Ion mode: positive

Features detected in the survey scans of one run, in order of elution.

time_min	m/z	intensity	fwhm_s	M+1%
16.24	357.268	2.8e1	6	-
16.24	730.709	2.5e1	6	-
16.24	514.530	2.1e1	3	-
16.24	482.480	2.0e1	7	-
16.24	380.341	1.8e1	6	-
16.24	384.352	1.6e1	5	-
16.24	494.810	1.0e1	5	-
16.25	546.502	4.2e1	9	-
16.25	102.129	3.1e1	11	-
16.25	663.467	2.6e1	5	-
16.25	145.960	2.6e1	7	-
16.25	714.686	2.4e1	5	-
16.25	712.672	2.3e1	5	-
16.25	136.025	1.9e1	12	-
16.25	284.296	1.6e1	9	-
16.26	556.579	2.5e1	5	-
16.26	556.442	1.4e1	5	-
16.27	670.628	4.2e1	25	-
16.27	623.628	4.1e1	3	-
16.27	549.524	3.9e1	2	-
16.27	612.539	3.0e1	5	-
16.27	561.511	2.7e1	5	-
16.27	399.318	2.5e1	6	-
16.27	480.459	2.1e1	7	-
16.27	429.311	1.9e1	4	-
16.27	763.529	1.9e1	2	-
16.27	758.696	1.5e1	4	-
16.27	112.522	1.4e1	3	-
16.28	672.646	4.3e1	12	-
16.28	629.587	3.8e1	5	-
16.28	702.681	3.6e1	3	-
16.28	434.329	2.3e1	4	-
16.28	521.484	2.2e1	4	-
16.28	452.390	1.5e1	5	-
16.29	658.612	4.9e1	3	-
16.29	567.569	4.5e1	6	-
16.29	718.742	2.6e1	4	56
16.29	424.376	2.3e1	5	-
16.29	182.967	2.1e1	8	-
16.29	250.190	1.1e1	3	-
16.30	579.570	5.8e1	3	-
16.30	650.669	5.8e1	6	-
16.30	559.499	2.5e1	5	-
16.30	494.462	2.4e1	4	-
16.30	597.631	2.4e1	4	-
16.30	514.420	1.2e1	4	-
16.30	664.665	5.8e1	4	-
16.30	624.638	5.5e1	10	-
16.30	591.569	5.5e1	9	-
16.30	621.608	4.5e1	3	-
16.30	508.494	3.6e1	5	-
16.30	533.483	2.4e1	6	-
16.30	339.345	2.3e1	5	-
16.30	495.466	2.2e1	8	-
16.30	341.269	1.9e1	10	-
16.30	284.302	1.2e1	7	-
16.30	223.993	1.1e1	4	-
16.31	609.618	5.9e1	9	-
16.31	652.681	5.0e1	4	-
16.31	605.579	4.5e1	6	-
16.31	551.539	4.3e1	22	-
16.31	696.635	2.3e1	4	-
16.31	703.701	2.1e1	6	-
16.31	751.551	1.4e1	6	-
16.32	510.500	4.1e1	12	-
16.32	537.527	4.0e1	6	-
16.32	724.702	2.5e1	4	-
16.33	524.526	4.8e1	4	-
16.33	649.643	4.0e1	5	-
16.33	139.988	3.7e1	3	-
16.33	243.888	3.1e1	8	-
16.34	182.196	4.2e1	6	-
16.34	661.646	3.7e1	5	-
16.34	508.485	3.3e1	10	-
16.34	519.470	2.3e1	9	-
16.34	142.995	1.2e1	4	-
16.35	646.637	6.0e1	8	-
16.35	662.651	5.7e1	7	-
16.35	617.594	4.2e1	7	-
16.35	628.583	4.1e1	2	-
16.35	563.539	3.8e1	4	-
16.35	700.679	3.0e1	7	-
16.35	399.311	2.3e1	5	-
16.35	443.338	2.0e1	5	-
16.35	273.175	1.7e1	3	-
16.35	650.659	5.8e1	10	-
16.35	573.510	3.7e1	4	-
16.36	603.570	4.8e1	12	-
16.36	406.339	4.2e1	6	-
16.36	140.996	2.4e1	20	-
16.36	186.987	2.1e1	4	-
16.36	571.493	1.9e1	3	-
16.36	170.103	1.6e1	4	-
16.36	149.026	1.2e1	9	-
16.37	678.677	5.7e1	5	-
16.37	588.549	5.1e1	8	-
16.37	647.632	4.7e1	5	-
16.37	526.531	4.6e1	5	-
16.37	548.515	4.2e1	4	-
16.37	584.600	3.5e1	6	-
